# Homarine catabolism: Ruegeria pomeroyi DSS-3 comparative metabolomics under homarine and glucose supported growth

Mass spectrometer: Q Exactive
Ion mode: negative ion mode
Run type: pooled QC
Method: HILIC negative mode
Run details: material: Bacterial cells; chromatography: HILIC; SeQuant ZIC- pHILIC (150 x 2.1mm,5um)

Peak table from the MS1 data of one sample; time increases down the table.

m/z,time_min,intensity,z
172.0619,8.27,3.5e5,-
113.0343,8.27,3.5e5,-
93.0081,8.27,3.5e5,-
150.0298,8.27,3.4e5,-
108.0554,8.27,3.3e5,-
140.0454,8.27,3.2e5,-
189.0774,8.27,3.2e5,-
96.0078,8.27,3.2e5,-
90.9700,8.27,3.2e5,-
178.0613,8.27,3.1e5,-
186.0777,8.27,3.1e5,-
87.0075,8.27,3.0e5,-
190.0726,8.27,3.0e5,-
114.0184,8.27,2.9e5,-
146.0349,8.27,2.9e5,-
187.0617,8.27,2.9e5,-
133.0396,8.27,2.8e5,-
160.0507,8.27,2.7e5,-
174.0776,8.27,2.7e5,-
123.0187,8.27,2.5e5,-
69.0081,8.27,2.4e5,-
198.0777,8.27,2.4e5,-
94.0285,8.27,2.4e5,-
173.0459,8.27,2.4e5,-
111.0551,8.27,2.4e5,-
96.0554,8.27,2.3e5,-
165.0772,8.27,2.3e5,-
193.0724,8.27,2.3e5,-
216.0884,8.27,2.3e5,-
120.0191,8.27,2.3e5,-
67.0288,8.27,2.3e5,-
135.0552,8.27,2.3e5,-
158.0461,8.27,2.3e5,-
146.0713,8.27,2.2e5,-
112.0140,8.27,2.2e5,-
173.0823,8.27,2.1e5,-
135.0301,8.27,2.1e5,-
128.0342,8.27,2.0e5,-
88.0027,8.27,2.0e5,-
147.0301,8.27,2.0e5,-
188.0570,8.27,2.0e5,-
144.0556,8.27,1.9e5,-
110.0235,8.27,1.9e5,-
98.0347,8.27,1.9e5,-
191.0931,8.27,1.7e5,-
204.0885,8.27,1.7e5,-
117.0189,8.27,1.7e5,-
248.9730,8.27,1.6e5,-
188.0928,8.27,1.5e5,-
116.0242,8.27,1.5e5,-
213.0885,8.27,1.5e5,-
200.0935,8.27,1.5e5,-
201.0775,8.27,1.5e5,-
149.0823,8.27,1.4e5,-
87.0187,8.27,1.4e5,-
161.0823,8.27,1.4e5,-
85.0394,8.27,1.3e5,-
184.0619,8.27,1.3e5,-
104.0241,8.27,1.3e5,-
74.0235,8.27,1.2e5,-
225.0889,8.27,1.2e5,-
162.0301,8.27,1.2e5,-
164.0819,8.27,1.2e5,-
89.0132,8.27,1.1e5,-
176.0820,8.27,1.1e5,-
116.0340,8.27,1.1e5,-
255.0996,8.27,1.0e5,-
210.0780,8.27,9.9e4,-
185.0823,8.27,9.6e4,-
156.0557,8.27,7.6e4,-
101.0343,8.27,6.8e4,-
242.1035,8.27,6.2e4,-
196.0622,8.27,6.0e4,-
71.0125,8.27,5.5e4,-
158.0714,8.27,4.4e4,-
115.0024,8.27,4.1e4,-
61.0359,8.28,7.6e4,-
165.8935,8.30,5.3e4,-
290.0067,8.30,4.5e4,-
330.8612,8.34,2.9e5,1
227.2098,8.34,5.7e4,-
408.8386,8.34,4.1e4,-
307.6772,8.36,8.8e4,-
213.0890,8.38,6.5e4,-
120.9081,8.38,4.2e4,-
139.0502,8.38,4.1e4,-
118.9102,8.38,4.0e4,-
167.8506,8.39,9.4e4,-
372.1178,8.39,8.2e4,-
61.0043,8.39,5.1e4,-
82.0479,8.41,5.8e4,-
198.7982,8.41,5.3e4,-
184.8221,8.43,3.1e5,-
174.9059,8.43,7.6e4,-
376.8663,8.43,7.4e4,-
183.0667,8.43,7.2e4,-
216.8976,8.44,2.9e5,-
354.8773,8.46,2.2e5,-
160.8420,8.46,2.1e5,-
266.7343,8.46,1.2e5,-
374.8680,8.46,7.0e4,-
61.0261,8.46,5.0e4,-
181.8413,8.46,3.7e4,-
360.8711,8.47,2.9e5,-
262.7385,8.47,2.5e5,-
222.7642,8.47,2.3e5,-
299.6850,8.47,1.6e5,-
302.6823,8.47,1.4e5,-
220.7664,8.47,1.2e5,-
158.8441,8.47,9.8e4,-
260.7404,8.47,9.3e4,-
300.6840,8.47,7.4e4,-
496.8522,8.47,6.3e4,-
227.2071,8.47,5.7e4,-
61.0007,8.49,3.0e5,-
264.7363,8.49,2.7e5,-
220.8935,8.49,2.7e5,-
92.0241,8.50,3.3e5,-
86.0234,8.50,2.8e5,-
65.9973,8.50,2.5e5,-
150.0662,8.50,2.2e5,-
123.0552,8.50,2.1e5,-
138.0662,8.50,2.1e5,-
61.1147,8.50,2.0e5,-
122.0348,8.50,1.9e5,-
224.7623,8.50,1.5e5,-
253.8835,8.50,1.1e5,-
165.0773,8.50,7.3e4,-
152.0456,8.50,6.0e4,-
89.0132,8.50,5.2e4,-
96.9105,8.50,4.7e4,-
424.7103,8.50,4.5e4,-
180.8413,8.52,3.8e5,-
304.6800,8.52,1.7e5,-
255.8814,8.52,1.3e5,-
290.0068,8.52,8.1e4,-
256.8788,8.52,8.0e4,-
164.0456,8.52,7.8e4,-
107.0370,8.52,6.5e4,-
226.7606,8.52,5.4e4,-
494.8554,8.52,5.4e4,-
123.0188,8.52,4.6e4,-
292.1917,8.52,4.4e4,-
178.8433,8.54,3.6e5,-
180.8261,8.54,3.5e5,-
121.0283,8.54,8.2e4,-
113.0344,8.54,5.8e4,-
284.7329,8.54,5.8e4,-
242.0784,8.54,5.5e4,-
119.0603,8.54,4.7e4,-
305.6790,8.55,3.6e5,-
162.8400,8.55,1.2e5,-
199.1698,8.55,7.2e4,-
460.7813,8.55,6.5e4,-
306.6779,8.57,1.1e5,-
176.9038,8.57,1.0e5,-
61.0159,8.57,9.8e4,-
200.0936,8.57,5.9e4,-
61.0050,8.57,5.8e4,-
191.0931,8.57,4.5e4,-
96.9588,8.57,4.4e4,-
179.8435,8.59,5.9e4,-
498.8504,8.59,3.9e4,-
61.0358,8.60,1.2e5,-
308.6760,8.60,6.1e4,-
374.1157,8.60,5.9e4,-
123.6714,8.60,3.7e4,-
187.0968,8.62,3.3e4,-
94.9125,8.64,6.0e4,-
61.0264,8.65,6.3e4,-
117.0909,8.65,4.0e4,-
87.0187,8.65,3.8e4,-
162.0776,8.65,3.5e4,-
118.0399,8.67,2.6e5,-
133.0396,8.67,7.9e4,-
134.0712,8.67,7.8e4,-
185.0823,8.67,6.6e4,-
160.0619,8.67,6.2e4,-
169.8487,8.68,1.2e5,-
154.0419,8.70,6.6e4,-
438.7797,8.70,6.3e4,-
118.9102,8.70,4.0e4,-
112.9843,8.72,2.1e5,-
136.0119,8.72,9.4e4,-
103.0388,8.72,4.3e4,-
61.0104,8.72,3.7e4,-
61.0166,8.73,7.8e4,-
135.0301,8.73,4.7e4,-
256.9455,8.73,4.1e4,-
110.0236,8.73,3.7e4,-
374.1156,8.75,3.7e4,-
120.0555,8.76,3.6e5,-
105.0445,8.76,3.1e5,-
131.0352,8.76,2.9e5,-
171.0667,8.76,2.9e5,-
134.0348,8.76,2.8e5,-
136.0505,8.76,2.8e5,-
159.0667,8.76,2.5e5,-
110.0346,8.76,2.0e5,-
149.0458,8.76,1.3e5,-
190.0727,8.76,9.9e4,-
216.0884,8.76,9.9e4,-
172.0619,8.76,8.6e4,-
146.0350,8.76,8.2e4,-
173.0460,8.76,8.1e4,-
160.0507,8.76,8.0e4,-
67.0289,8.76,7.6e4,-
76.9868,8.76,7.3e4,-
210.0780,8.76,7.2e4,-
135.0666,8.76,7.0e4,-
184.0619,8.76,6.2e4,-
200.0936,8.76,5.7e4,-
183.0668,8.76,5.2e4,-
191.0930,8.76,5.0e4,-
139.0502,8.76,4.7e4,-
174.0776,8.76,4.5e4,-
204.0887,8.76,4.3e4,-
61.0070,8.76,3.4e4,-
66.0085,8.78,1.4e5,-
164.0821,8.78,5.6e4,-
84.0191,8.78,5.2e4,-
254.9474,8.78,4.4e4,-
119.0603,8.78,4.3e4,-
171.8468,8.78,4.3e4,-
98.0347,8.78,4.1e4,-
94.0285,8.78,3.7e4,-
333.8587,8.79,5.6e4,-
72.0078,8.79,5.4e4,-
408.8381,8.79,4.2e4,-
116.0705,8.81,7.0e4,-
171.1382,8.81,5.3e4,-
215.0134,8.81,4.0e4,-
175.0206,8.82,1.3e5,-
169.0973,8.84,4.8e4,-
151.0251,8.85,8.4e4,-
163.8955,8.87,4.8e4,-
214.0805,8.89,1.0e5,-
166.9564,8.90,5.1e4,-
221.1542,8.90,4.7e4,-
174.0664,8.90,3.8e4,-
336.3273,8.90,3.6e4,-
96.9762,8.92,2.7e5,-
80.0105,8.92,7.0e4,-
473.2823,8.92,4.8e4,-
118.0035,8.92,3.4e4,-
116.9273,8.93,1.8e5,-
122.9664,8.93,5.4e4,-
292.1917,8.93,3.9e4,-
206.0463,8.93,3.9e4,-
74.9925,8.95,1.7e5,-
95.9749,8.95,7.2e4,-
156.9427,8.95,5.5e4,-
61.0267,8.95,4.2e4,-
204.9125,8.95,3.9e4,-
129.0546,8.95,3.4e4,-
61.0082,8.95,3.3e4,-
173.9566,8.97,1.7e5,1
124.1207,8.97,1.6e5,-
194.9052,8.97,1.0e5,-
180.9572,8.97,7.1e4,-
161.0823,8.97,6.6e4,-
310.9021,8.97,6.6e4,-
162.9591,8.97,6.4e4,-
188.9386,8.97,5.3e4,-
140.9645,8.97,4.5e4,-
178.8144,8.97,4.3e4,-
234.9320,8.97,4.1e4,-
194.9392,8.98,1.2e5,-
174.9538,8.98,1.1e5,-
155.9460,8.98,5.2e4,-
61.0138,8.98,5.1e4,-
144.9744,8.98,3.6e4,-
134.9720,8.98,3.3e4,-
110.0347,9.00,1.7e5,-
165.0185,9.00,1.2e5,-
61.0169,9.00,7.6e4,-
292.8913,9.00,5.3e4,-
313.9308,9.00,4.4e4,-
228.9315,9.00,3.7e4,-
125.8985,9.00,3.5e4,-
128.0090,9.01,1.4e5,-
123.9009,9.01,1.1e5,-
293.1143,9.03,1.4e5,-
67.0289,9.03,6.0e4,-
166.0614,9.03,4.6e4,-
108.0384,9.03,4.0e4,-
191.0931,9.05,4.0e4,-
233.9237,9.06,3.5e4,-
235.9532,9.08,6.5e4,-
92.0493,9.09,5.3e4,-
110.0235,9.09,3.8e4,-
230.9162,9.09,3.7e4,-
364.8892,9.11,4.8e4,-
76.9902,9.11,3.6e4,-
227.1827,9.11,3.3e4,-
174.8279,9.14,3.3e4,-
173.8280,9.16,7.7e4,-
103.9976,9.16,3.8e4,-
243.0998,9.16,3.4e4,-
170.8324,9.17,1.5e5,-
168.8353,9.17,1.1e5,-
117.0180,9.17,9.7e4,-
184.9265,9.21,7.1e4,-
212.9280,9.21,6.9e4,-
228.0885,9.22,3.7e4,-
107.0431,9.24,1.6e5,-
138.0298,9.24,5.5e4,-
139.0502,9.24,5.0e4,-
164.0819,9.24,4.7e4,-
209.9336,9.26,2.5e5,-
172.8295,9.26,8.3e4,-
330.1655,9.26,4.7e4,-
132.8991,9.26,3.6e4,-
413.0853,9.26,3.5e4,-
273.1012,9.27,4.1e4,-
134.0461,9.27,3.3e4,-
182.9293,9.29,1.4e5,-
159.9045,9.29,1.1e5,-
211.9307,9.29,1.1e5,-
135.8937,9.29,7.3e4,-
390.8860,9.29,4.9e4,-
136.8905,9.30,2.0e5,-
187.0968,9.30,1.9e5,-
242.1033,9.30,6.0e4,-
319.0555,9.30,5.6e4,-
329.1525,9.30,4.9e4,-
119.9458,9.30,3.4e4,-
170.9960,9.32,4.7e4,-
112.9843,9.34,2.9e5,-
328.1684,9.34,1.6e5,1
225.0255,9.35,2.7e5,-
336.8985,9.35,1.0e5,-
282.9845,9.35,4.4e4,-
315.9047,9.35,3.8e4,-
146.0237,9.35,3.5e4,-
223.0285,9.37,2.4e5,-
201.0772,9.37,5.1e4,-
132.9922,9.37,4.6e4,-
188.0922,9.38,9.0e4,-
152.8827,9.38,6.6e4,-
210.9373,9.38,4.7e4,-
317.0585,9.38,4.5e4,-
321.0528,9.38,4.2e4,-
210.8417,9.38,3.3e4,-
312.9084,9.40,3.6e5,-
130.9561,9.40,2.3e5,-
121.0988,9.40,5.7e4,-
130.9951,9.41,2.1e5,-
108.9007,9.41,7.3e4,-
114.0548,9.41,5.3e4,-
314.9052,9.43,1.9e5,-
227.0225,9.43,1.0e5,-
132.9532,9.43,9.9e4,-
150.8856,9.43,6.1e4,-
61.0161,9.43,4.9e4,-
184.0620,9.45,6.4e4,-
200.0936,9.45,6.1e4,-
174.0774,9.45,5.3e4,-
156.0558,9.45,5.1e4,-
191.0568,9.45,4.6e4,-
61.0035,9.46,6.7e4,-
128.9980,9.48,2.8e5,-
313.9084,9.48,1.0e5,-
282.0844,9.48,7.5e4,-
116.0341,9.48,5.6e4,-
311.9120,9.51,1.2e5,-
333.9157,9.51,6.5e4,-
318.0611,9.51,5.5e4,-
67.0289,9.51,3.8e4,-
161.0457,9.52,7.9e4,-
239.1048,9.52,3.5e4,-
163.0616,9.54,3.6e5,-
134.8639,9.54,3.5e5,-
66.0085,9.54,3.5e5,-
121.0507,9.54,3.5e5,-
136.0505,9.54,3.3e5,-
122.0348,9.54,2.9e5,-
148.0506,9.54,2.9e5,-
134.0348,9.54,2.8e5,-
288.9089,9.54,2.4e5,-
130.0399,9.54,2.2e5,-
72.9919,9.54,1.8e5,-
147.0666,9.54,1.7e5,-
144.8686,9.54,1.5e5,-
108.0190,9.54,1.4e5,-
84.0190,9.54,1.4e5,-
184.0066,9.54,1.4e5,-
95.0238,9.54,1.3e5,-
96.0078,9.54,1.2e5,-
93.0081,9.54,1.2e5,-
179.0564,9.54,1.2e5,-
172.0274,9.54,1.1e5,-
114.0184,9.54,1.1e5,-
87.0075,9.54,1.0e5,-
187.0614,9.54,9.8e4,-
149.0456,9.54,9.6e4,-
202.0726,9.54,9.2e4,-
96.0554,9.54,9.2e4,-
69.0081,9.54,8.8e4,-
152.0455,9.54,8.7e4,-
